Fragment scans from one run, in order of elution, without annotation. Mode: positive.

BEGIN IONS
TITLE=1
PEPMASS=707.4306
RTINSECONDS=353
134.0975 277
170.1187 199
180.0463 258
186.0766 199
224.0764 181
243.1349 218
248.1684 192
256.9399 232
284.1597 199
302.1705 265
345.0969 188
365.2130 184
371.1743 188
404.2809 195
423.2562 188
438.1943 280
445.2445 479
446.1991 254
463.2513 206
514.3046 240
542.2922 280
560.3052 999
561.3123 579
569.2702 486
585.2600 442
637.3397 192
680.3301 380
687.7853 184
END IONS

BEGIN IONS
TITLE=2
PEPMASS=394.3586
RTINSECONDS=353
147.9934 374
196.0933 343
215.0838 275
224.1300 359
226.0824 488
232.1725 320
247.1131 305
264.8039 298
284.1149 290
313.1695 328
315.1942 442
316.1945 336
317.2033 580
327.1934 290
327.2365 282
334.1259 298
335.2033 305
345.1893 267
349.0076 458
351.2415 320
353.1699 404
355.1568 343
358.2384 275
364.1756 480
374.1922 313
376.2157 397
392.3096 999
END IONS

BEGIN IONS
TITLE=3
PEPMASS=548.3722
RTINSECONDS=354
141.0471 83
175.0486 95
205.1208 479
206.1276 171
210.1500 144
241.1068 91
245.1110 171
249.1215 320
250.1229 176
281.1844 86
293.1813 91
321.1766 544
322.1820 107
325.1045 95
339.1868 145
343.3838 103
349.1714 999
350.1789 338
351.1825 85
365.1664 113
393.2320 249
394.2379 85
421.2285 479
422.2292 107
439.2282 90
476.2791 132
509.1761 85
520.3375 108
END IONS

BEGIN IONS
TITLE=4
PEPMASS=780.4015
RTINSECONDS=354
205.1053 305
288.0626 318
306.1352 363
321.1413 553
335.1085 363
339.1534 655
341.1584 432
360.1767 388
368.1811 318
428.1850 337
439.1531 337
532.2726 324
534.2418 999
535.2364 522
548.3354 432
585.2487 725
587.2506 394
597.2369 369
651.2624 452
653.2525 458
708.3813 617
709.3804 573
745.3960 343
748.3176 382
762.3258 337
764.3127 490
764.3416 553
765.3601 808
END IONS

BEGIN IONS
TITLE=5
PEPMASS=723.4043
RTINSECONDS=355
149.1260 489
156.9481 510
164.1024 440
166.0889 469
191.0823 459
227.0918 469
254.1312 539
255.0551 819
282.1528 539
284.1999 489
291.1780 459
319.9703 449
344.2287 449
371.1636 549
379.1446 559
461.2255 500
601.2453 469
610.3251 659
624.2065 449
625.2634 500
651.2545 479
670.2963 489
687.3260 489
708.3536 999
709.3570 520
710.2959 449
720.2336 549
720.3993 989
END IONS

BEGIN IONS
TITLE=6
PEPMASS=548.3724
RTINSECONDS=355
140.0707 27
205.1181 32
210.1455 24
240.1207 25
249.1204 271
250.1043 71
250.1242 57
265.1147 27
267.1318 63
307.1668 23
321.1782 363
321.2207 21
322.1790 50
339.1875 38
349.1732 999
350.1761 122
351.1769 42
365.1656 78
366.1700 22
393.2331 23
421.2307 212
422.2329 53
434.2636 26
449.2644 22
476.2740 55
476.3244 21
520.3305 24
521.3329 22
END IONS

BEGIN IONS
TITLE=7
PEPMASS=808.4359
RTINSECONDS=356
230.1154 480
249.1431 676
277.1132 529
280.1212 509
281.1479 500
356.2415 529
408.1859 509
425.2012 509
446.1488 500
510.2182 500
548.3363 999
549.3403 588
591.2610 696
651.2494 735
652.2602 617
653.2571 647
654.2538 490
694.3188 558
707.3721 676
711.3259 656
764.3461 558
766.3392 823
772.3975 647
790.3458 519
791.3700 568
792.3549 568
794.3937 607
795.4333 509
END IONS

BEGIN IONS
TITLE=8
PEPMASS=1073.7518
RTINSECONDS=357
548.3304 999
549.3329 344
550.3344 49
708.3812 22
END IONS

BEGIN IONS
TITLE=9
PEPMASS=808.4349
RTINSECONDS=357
116.0681 271
141.0593 262
248.1279 419
286.2725 243
296.1567 243
322.1385 300
389.2525 247
492.2095 461
548.3239 290
562.2737 461
572.3013 271
579.2737 352
633.8439 243
651.2590 309
652.3081 314
653.2571 252
682.3022 352
711.3101 286
726.3983 324
727.4164 243
749.3953 252
764.3599 290
772.4031 319
791.3630 271
794.3957 999
796.4015 247
805.4376 257
806.3530 423
END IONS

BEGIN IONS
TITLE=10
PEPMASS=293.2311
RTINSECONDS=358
105.0701 378
127.1149 405
132.9894 405
146.1162 333
151.1179 387
152.8670 396
160.1315 999
161.1338 405
170.0124 405
181.0517 351
182.0840 378
189.1073 441
195.1750 387
198.0124 423
205.1153 360
210.1396 360
214.9177 333
217.1638 342
226.9528 486
232.9312 450
233.1378 351
235.0192 369
237.1164 342
241.1442 504
269.1480 477
277.2188 396
287.0068 342
291.1973 621
END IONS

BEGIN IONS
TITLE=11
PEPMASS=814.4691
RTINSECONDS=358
116.0700 143
148.1121 101
190.1430 90
199.1136 105
204.1008 91
221.1463 98
225.0635 100
250.1400 121
318.2112 98
410.2301 120
428.1848 121
548.3278 223
549.3290 95
561.2766 120
579.2852 138
580.2860 95
628.3025 100
726.3580 128
763.3868 96
764.3888 110
794.3926 999
795.4031 446
796.4008 347
797.3892 173
801.2300 93
810.3763 229
811.3824 195
812.4081 600
END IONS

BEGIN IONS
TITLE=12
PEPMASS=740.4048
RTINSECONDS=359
70.0485 485
196.0990 456
198.0936 456
202.0969 553
242.0812 437
245.1342 437
281.1279 524
285.1188 543
287.0641 437
293.1339 475
320.1593 562
323.2500 466
357.1924 485
372.1703 543
380.2056 650
479.2375 941
523.1815 485
524.7711 446
548.3313 485
554.2226 446
594.2937 999
596.5274 475
603.2671 747
670.5648 524
698.2836 669
724.3533 824
726.3397 708
737.2810 485
END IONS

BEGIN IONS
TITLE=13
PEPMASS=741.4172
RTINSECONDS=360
141.8283 269
149.1310 238
181.0945 274
215.0519 294
227.0620 254
250.0812 243
262.9391 309
281.1313 274
304.1542 254
336.1548 350
344.0998 238
363.2044 289
373.1002 238
435.2428 264
447.2213 309
471.1351 259
479.2325 527
480.2303 406
497.2430 360
498.2533 243
548.2833 264
594.2902 999
595.3010 548
603.2570 243
619.2537 279
632.3267 294
651.3054 248
725.3514 289
END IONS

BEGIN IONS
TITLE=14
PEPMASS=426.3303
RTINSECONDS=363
147.1234 602
154.8465 614
161.1237 457
183.1165 481
226.1185 494
255.0618 481
273.8723 626
288.9232 999
295.1235 505
298.1770 529
317.2111 481
319.1914 686
327.1181 481
328.1121 494
337.2038 518
346.0626 529
346.2737 566
356.2154 494
373.2176 590
383.1407 578
395.6896 578
400.6846 553
401.1627 457
405.2060 590
415.6830 602
423.0992 602
424.2747 457
424.7790 819
END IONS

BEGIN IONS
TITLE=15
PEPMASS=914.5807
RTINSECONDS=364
116.0702 140
201.1269 111
210.9312 111
240.1600 166
295.1613 113
333.1666 124
352.1486 118
352.2469 999
353.2489 310
359.9656 111
362.1964 99
383.2146 105
394.2106 107
467.2174 103
555.2584 138
581.2661 154
707.3723 144
736.3635 101
738.3467 136
763.3077 99
768.3795 184
769.3862 205
770.3786 118
771.4025 130
818.7854 99
896.5059 146
897.5287 111
912.5485 142
END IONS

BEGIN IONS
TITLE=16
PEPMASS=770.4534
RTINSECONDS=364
116.0693 165
161.0984 110
174.1128 103
186.1365 122
192.1402 149
237.1011 157
256.1766 103
295.1542 155
322.2152 137
345.2206 122
350.2121 221
377.2008 157
404.1965 186
439.1995 114
465.2754 137
535.2476 108
666.3637 130
684.3461 105
720.3845 149
722.8189 110
734.3809 157
750.3406 137
752.3872 999
753.3954 571
754.3876 656
755.3823 254
756.3964 168
767.3355 112
END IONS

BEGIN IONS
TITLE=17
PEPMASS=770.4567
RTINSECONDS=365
152.1034 82
166.1225 46
190.1211 43
192.1396 44
208.1337 64
243.0885 46
249.1224 41
294.1807 51
303.1418 43
304.1508 41
322.2158 58
324.2327 49
350.1277 52
368.2207 92
404.2007 66
422.2238 76
506.3116 46
519.2653 66
523.3181 52
538.2952 43
539.2698 49
572.3016 43
704.3439 51
752.3868 999
753.3912 556
754.3853 483
755.3934 185
756.4002 42
END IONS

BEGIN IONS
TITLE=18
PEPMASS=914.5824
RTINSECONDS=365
81.9154 62
172.0969 58
240.1602 101
244.1258 58
276.1577 75
334.2425 67
352.2483 999
353.2464 275
361.2087 64
366.1265 66
370.2882 61
394.2185 67
420.1869 114
452.3025 167
453.2166 72
553.2575 83
555.2621 68
576.6919 65
641.6827 58
651.3309 69
736.3522 184
768.3777 74
769.3840 98
770.3789 114
864.4736 64
896.4974 101
897.5020 68
898.4980 78
END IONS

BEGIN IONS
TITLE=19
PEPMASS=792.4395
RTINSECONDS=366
165.1033 353
177.0552 276
229.1717 276
238.0795 276
283.1433 270
442.6758 353
460.2160 270
495.1951 381
508.6649 309
549.2056 348
554.2460 276
632.3267 364
651.2580 999
652.2706 370
653.2595 502
677.3110 331
712.3598 304
724.3657 370
754.4092 447
756.4011 646
758.4069 276
772.3903 419
774.3602 348
775.3787 331
776.3572 629
777.3522 337
779.3565 397
789.4384 403
END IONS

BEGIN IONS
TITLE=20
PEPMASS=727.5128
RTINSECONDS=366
107.9656 514
117.0713 427
161.1086 398
199.0918 485
202.1045 582
226.9421 427
231.1127 485
237.1440 485
267.1341 456
271.1459 437
293.1407 417
296.2080 475
322.1741 446
334.1843 407
337.1481 446
359.1733 417
416.1658 437
455.1673 466
535.0726 446
547.2881 466
599.3884 407
680.2725 543
687.9059 407
710.3123 999
712.3576 698
713.3458 407
714.4072 417
723.4074 427
END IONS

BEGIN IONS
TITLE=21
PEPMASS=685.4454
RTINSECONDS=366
134.0965 128
156.0695 99
183.1030 94
203.1440 78
221.1670 104
224.0914 95
243.0544 94
254.2013 78
258.1248 87
280.1890 94
304.2029 99
309.1614 97
318.1935 85
321.1927 88
336.0457 90
353.1701 94
366.6863 82
497.3461 85
512.2208 80
549.2123 78
608.7880 80
612.1262 85
628.3851 83
668.3459 80
682.2966 109
682.3119 104
683.2845 229
683.4319 999
END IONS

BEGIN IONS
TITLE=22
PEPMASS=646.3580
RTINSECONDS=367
112.0750 81
129.0945 81
153.0565 88
184.0941 79
188.1071 128
191.0853 88
220.0942 78
224.0466 130
226.0452 159
228.1397 98
244.1343 145
264.0620 81
280.1103 250
282.1030 79
294.1713 108
298.1221 79
318.2148 81
335.1271 85
477.7621 79
491.2517 79
500.1474 79
549.7162 98
597.2811 189
625.2667 78
628.3017 999
629.3036 309
630.3014 325
631.3004 220
END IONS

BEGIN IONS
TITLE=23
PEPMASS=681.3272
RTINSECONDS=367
116.0702 227
132.9917 222
140.0661 218
145.1078 250
222.1032 218
225.9780 209
252.0549 218
259.1520 236
335.1480 368
339.1037 227
340.1140 431
357.7493 209
363.0832 218
384.1582 227
390.1284 222
392.7858 227
401.0750 263
405.1139 218
420.1819 213
437.1808 304
474.2630 236
481.2147 999
483.2185 209
537.2232 390
616.8339 245
627.3033 218
647.0773 291
678.4970 386
END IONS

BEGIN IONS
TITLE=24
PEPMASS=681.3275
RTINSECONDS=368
133.1019 453
194.1118 435
249.0858 777
292.2421 462
311.0852 462
338.1152 638
340.1144 518
384.1613 999
393.1842 435
436.2147 675
437.1891 573
450.1605 481
459.2263 444
464.1945 425
466.1471 592
481.2171 925
481.2697 500
482.2162 971
494.1844 500
535.2228 694
536.2210 758
601.3533 481
637.2449 444
638.2397 619
639.2443 842
654.7887 453
663.3727 500
664.7756 536
END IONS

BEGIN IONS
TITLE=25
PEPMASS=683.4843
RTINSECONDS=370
125.0927 233
141.0546 228
191.1431 300
202.1555 248
216.9323 243
217.1317 368
238.0971 243
263.1426 238
264.9662 259
274.1820 248
320.8862 243
328.8227 228
338.1076 461
338.1574 352
384.1619 471
405.1948 259
441.3792 243
481.2105 347
482.2188 331
483.2362 254
501.1983 274
536.3256 228
567.7533 228
569.1766 238
597.3220 518
617.0841 264
680.3069 295
681.2775 999
END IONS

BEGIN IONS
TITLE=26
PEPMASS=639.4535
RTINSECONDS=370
147.0776 597
157.1004 545
159.0393 519
167.0651 558
226.9512 662
244.9505 610
245.1374 571
256.2104 610
274.1293 688
278.1866 675
312.1602 532
339.7253 584
376.2123 597
383.2012 545
444.7130 649
447.0407 532
449.6909 701
492.1829 532
511.2219 636
511.6133 532
553.2952 792
605.2928 947
617.3560 636
618.3155 675
619.4268 999
620.2764 532
632.8425 688
637.2702 610
END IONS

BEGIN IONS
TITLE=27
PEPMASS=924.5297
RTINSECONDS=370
116.0695 111
134.0218 74
137.0937 75
155.1066 101
193.0847 70
229.1086 84
242.1217 69
288.9181 71
453.9500 70
486.6584 70
544.2496 99
564.2778 149
568.5739 70
628.2776 96
661.3737 82
692.3495 83
789.9910 69
875.4111 71
906.4489 220
907.4636 71
908.4549 108
909.4508 110
910.4483 76
920.4047 79
921.3888 69
922.0079 999
922.4070 97
923.0158 220
END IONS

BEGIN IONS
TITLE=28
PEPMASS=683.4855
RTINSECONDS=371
134.0928 427
213.1079 387
249.0754 403
257.1349 370
263.1135 370
301.0703 395
317.2609 387
327.1398 362
338.1116 596
425.1360 467
430.9116 379
470.0304 362
481.2119 580
496.3215 669
548.3456 387
567.9904 411
577.1080 419
585.2628 403
594.5902 524
597.3299 789
599.3011 362
599.3352 395
605.2880 403
608.2435 395
643.8018 370
652.0526 362
681.2722 999
681.3400 370
END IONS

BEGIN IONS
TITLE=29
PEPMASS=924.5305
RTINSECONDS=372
59.9156 70
141.0522 68
153.0984 68
166.0738 66
184.1019 84
192.0703 72
200.1293 66
263.1329 100
312.1707 67
322.1243 75
359.2074 64
361.1787 63
388.1581 77
396.1649 98
458.3272 66
535.2524 75
566.2561 74
572.2896 155
681.2269 76
691.3215 64
706.7431 68
712.3030 66
789.9879 160
875.4618 64
906.4557 126
907.4534 80
922.0110 999
923.0136 270
END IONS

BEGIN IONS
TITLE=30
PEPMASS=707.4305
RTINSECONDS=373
121.0641 648
123.0779 702
135.1112 621
156.0695 580
225.1620 607
235.1320 580
274.1489 594
287.1585 594
290.2622 621
314.1788 675
358.2123 634
367.1170 634
406.1678 594
430.6966 607
445.2485 999
492.2885 675
494.2419 594
505.0095 580
519.9324 580
542.3000 972
560.3074 837
569.2701 661
585.2716 769
590.3810 783
592.3068 580
623.1089 580
686.8573 594
696.3076 702
END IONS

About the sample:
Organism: Cyanobacteria
Instrument: maXis
Preparation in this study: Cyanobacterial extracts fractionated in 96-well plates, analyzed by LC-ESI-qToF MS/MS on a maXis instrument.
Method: LC-ESI-qToF MS/MS, maXis
Project: Cyanobacteria
